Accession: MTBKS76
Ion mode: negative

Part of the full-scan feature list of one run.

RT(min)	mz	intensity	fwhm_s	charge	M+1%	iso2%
20.33	431.120	4.6e3	13	-	-	-
20.33	385.115	2.5e3	18	-	-	-
20.33	391.198	1.5e3	17	-	-	-
20.33	669.291	1.2e3	11	-	-	-
20.42	401.146	1.8e3	15	-	-	-
20.46	583.205	1.4e3	13	-	-	-
20.53	663.028	3.5e3	16	-	-	-
20.53	797.153	2.8e3	9	-	-	-
20.53	438.065	1.3e3	16	-	-	-
20.56	724.181	1.2e4	16	1	31	-
20.56	117.697	7.7e3	12	-	-	-
20.56	411.047	6.5e3	16	-	-	-
20.56	967.487	5.3e3	16	1	52	-
20.56	437.042	5.2e3	16	-	-	-
20.56	551.034	4.9e3	16	1	20	-
20.56	353.593	4.7e3	11	-	-	-
20.56	315.109	4.0e3	22	-	-	-
20.56	433.015	3.7e3	14	-	-	-
20.56	617.209	3.6e3	11	1	40	-
20.56	210.538	2.8e3	14	-	-	-
20.56	619.021	2.4e3	16	-	-	-
20.56	413.044	2.2e3	14	-	-	-
20.56	734.225	2.2e3	16	-	-	-
20.56	454.996	2.2e3	16	-	-	-
20.56	739.283	2.0e3	14	-	-	-
20.56	745.141	2.0e3	9	-	-	-
20.56	451.058	1.7e3	16	-	-	-
20.56	187.535	1.6e3	22	-	-	-
20.56	599.033	1.6e3	14	-	-	-
20.56	724.998	1.5e3	14	-	-	-
20.56	505.037	1.4e3	16	-	-	-
20.56	286.530	1.2e3	12	-	-	-
20.56	407.008	1.2e3	18	-	-	-
20.56	483.083	1.0e3	21	-	-	-
20.59	489.063	1.3e4	16	1	15	-
20.59	483.046	1.1e4	16	1	23	-
20.59	389.065	6.3e3	14	1	17	37
20.59	443.058	5.3e3	16	-	-	-
20.59	309.119	4.5e3	22	-	-	-
20.59	435.012	3.5e3	14	-	-	-
20.59	557.051	3.1e3	16	-	-	-
20.59	391.044	3.1e3	11	-	-	-
20.59	791.138	2.4e3	9	-	-	-
20.59	657.011	2.4e3	16	-	-	-
20.59	577.051	2.4e3	14	-	-	-
20.59	452.005	2.2e3	14	-	-	-
20.59	235.730	2.2e3	9	-	-	-
20.59	456.994	2.1e3	16	-	-	-
20.59	665.025	1.8e3	16	-	-	-
20.59	505.029	1.7e3	27	-	-	-
20.59	751.147	1.6e3	12	-	-	-
20.59	792.165	1.3e3	21	-	-	-
20.59	659.007	1.3e3	18	-	-	-
20.59	377.107	1.3e3	9	-	-	-
20.59	465.101	1.3e3	16	-	-	-
20.59	479.034	1.0e3	16	-	-	-
20.62	351.072	2.9e3	16	-	-	-
20.73	609.205	1.4e3	12	-	-	-
20.78	423.151	2.4e3	13	-	-	-
20.87	567.194	9.7e3	14	1	25	-
20.87	335.135	4.1e3	16	-	-	-
20.87	359.135	1.6e3	14	-	-	-
20.87	521.189	1.1e3	14	-	-	-
20.87	403.123	1.0e3	22	-	-	-
20.87	741.159	1.0e3	14	-	-	-
20.91	348.921	4.0e3	335	-	-	-
20.91	635.182	1.8e3	14	-	-	-
20.96	427.183	7.2e3	17	1	21	-
20.96	439.087	4.0e3	14	-	-	-
20.96	545.064	2.0e3	17	1	31	70
20.96	393.081	1.9e3	19	-	-	-
20.96	674.205	1.5e3	14	-	-	-
20.96	469.098	1.3e3	53	-	-	-
20.96	495.170	1.2e3	22	-	-	-
20.96	162.547	1.0e3	11	-	-	-
21.00	801.213	1.1e4	11	1	36	-
21.00	869.201	3.8e3	11	1	37	-
21.00	423.092	2.8e3	20	-	-	-
21.00	277.130	2.0e3	28	-	-	-
21.00	350.099	1.5e3	296	-	-	-
21.00	704.216	1.1e3	20	-	-	-
21.00	381.177	1.0e3	19	-	-	-
21.05	355.104	1.3e4	31	1	16	-
21.05	401.110	5.9e3	22	1	20	-
21.05	575.074	1.9e3	25	-	-	-
21.05	577.071	1.4e3	20	-	-	-
21.05	1321.658	1.4e3	384	-	-	-
21.05	673.307	1.2e3	14	-	-	-
21.05	448.117	1.2e3	284	-	-	-
21.05	431.154	1.2e3	14	-	-	-
21.05	322.123	1.2e3	309	-	-	-
21.05	389.107	1.1e3	22	-	-	-
21.05	529.194	1.0e3	34	-	-	-
21.10	363.167	7.2e3	14	1	17	-
21.14	365.182	3.9e3	14	-	-	-
21.20	623.185	1.2e4	14	1	24	-
21.20	577.179	3.0e3	14	1	26	-
21.20	691.172	2.4e3	14	-	-	-
21.24	491.178	1.4e3	20	-	-	-
21.24	406.062	1.2e3	366	-	-	-
21.29	505.157	1.8e3	15	-	-	-
21.29	433.209	1.0e3	17	-	-	-
21.33	387.167	1.2e4	17	1	17	-
21.33	455.154	1.6e3	17	-	-	-
21.33	384.080	1.3e3	865	-	-	-
21.39	371.099	3.3e3	18	1	21	-
21.39	219.966	2.2e3	251	-	-	-
21.39	530.899	1.0e3	293	-	-	-
21.43	341.088	5.2e3	21	1	19	-
21.43	409.076	1.2e3	14	-	-	-
21.48	653.196	1.5e3	15	-	-	-
21.48	635.258	1.2e3	12	-	-	-
21.58	385.188	1.4e3	26	-	-	-
21.58	1050.299	1.1e3	293	-	-	-
21.68	278.918	1.1e3	385	-	-	-
21.68	727.249	1.0e3	28	-	-	-
21.73	569.210	5.0e3	14	1	25	-
21.73	719.196	1.2e3	345	-	-	-
21.73	637.199	1.1e3	11	-	-	-
21.82	624.200	1.2e3	11	-	-	-
21.82	609.152	1.0e3	27	-	-	-
21.86	605.158	1.2e4	19	1	31	62
21.86	734.299	6.2e3	19	1	33	7
21.86	567.169	3.8e3	19	1	26	-
21.86	222.956	2.9e3	207	-	-	-
21.86	561.152	2.7e3	16	1	30	-
21.86	673.146	2.7e3	19	1	32	61
21.86	143.732	2.3e3	19	3	22	-
21.86	465.114	2.0e3	16	-	-	-
21.86	467.112	1.6e3	16	-	-	-
21.86	221.963	1.5e3	505	-	-	-
21.86	491.141	1.2e3	67	-	-	-
21.86	629.140	1.0e3	19	-	-	-
21.91	421.164	5.1e3	16	1	20	24
21.91	215.597	5.0e3	19	2	23	-
21.91	817.389	2.4e3	13	-	-	-
21.91	475.220	1.4e3	16	-	-	-
21.91	489.152	9.9e2	25	-	-	-
21.91	593.055	9.8e2	13	-	-	-
21.95	737.327	1.2e3	11	-	-	-
21.95	712.260	1.2e3	13	-	-	-
21.95	365.183	1.1e3	19	-	-	-
21.99	377.182	4.9e3	16	1	18	-
21.99	329.088	2.3e3	21	-	-	-
22.09	363.166	3.0e3	16	-	-	-
22.09	389.182	2.3e3	19	1	25	-
22.09	431.120	1.3e3	41	-	-	-
22.09	391.198	1.1e3	36	-	-	-
22.13	740.200	3.2e3	16	1	39	-
22.13	485.204	1.1e3	11	-	-	-
22.17	419.118	1.1e4	19	1	13	-
22.17	529.194	3.7e3	13	-	-	-
22.17	700.242	3.5e3	21	1	29	-
22.17	593.082	3.1e3	19	-	-	-
22.17	703.269	2.0e3	13	-	-	-
22.17	595.079	1.9e3	19	-	-	-
22.17	481.088	1.5e3	19	-	-	-
22.17	722.223	1.5e3	21	-	-	-
22.17	409.089	1.1e3	13	-	-	-
22.17	633.242	1.1e3	16	-	-	-
22.22	571.101	4.3e3	19	1	21	63
22.22	707.243	3.6e3	13	1	30	-
22.22	175.565	3.0e3	19	-	-	-
22.22	487.105	2.1e3	24	-	-	-
22.22	437.028	1.3e3	22	-	-	-
22.22	117.044	1.3e3	16	-	-	-
22.26	401.110	1.5e4	19	1	17	-
22.26	469.097	8.1e3	19	1	21	-
22.26	575.074	8.0e3	16	1	21	48
22.26	423.092	6.0e3	19	1	16	-
22.26	704.215	4.0e3	16	1	25	-
22.26	177.552	2.5e3	16	-	-	-
22.26	537.085	2.5e3	16	-	-	-
22.26	643.062	2.1e3	16	-	-	-
22.26	391.081	2.1e3	19	-	-	-
22.26	772.203	1.4e3	16	-	-	-
22.26	485.063	1.4e3	16	-	-	-
22.26	645.060	1.1e3	16	-	-	-
22.26	757.186	1.1e3	10	-	-	-
22.26	118.369	1.1e3	13	-	-	-
22.26	757.222	1.1e3	10	-	-	-
22.30	351.168	1.8e3	17	-	-	-
22.30	435.030	1.2e3	16	-	-	-
22.30	702.200	1.1e3	12	-	-	-
22.35	375.070	3.7e3	17	-	-	-
22.35	421.076	3.2e3	14	-	-	-
22.35	191.056	2.1e3	17	-	-	-
22.35	295.140	1.5e3	20	-	-	-
22.35	305.162	1.2e3	13	-	-	-
22.35	595.041	1.1e3	14	-	-	-
22.35	176.544	1.1e3	17	-	-	-
22.40	385.115	8.3e3	17	1	16	-
22.40	337.151	3.8e3	17	-	-	-
22.40	679.247	1.3e3	15	-	-	-
22.45	727.247	2.9e3	15	-	-	-
22.45	453.102	9.9e2	33	-	-	-
22.45	499.108	9.9e2	17	-	-	-
22.50	667.348	1.8e3	17	-	-	-
22.50	109.481	9.7e2	26	-	-	-
22.55	435.188	2.6e3	32	1	17	-
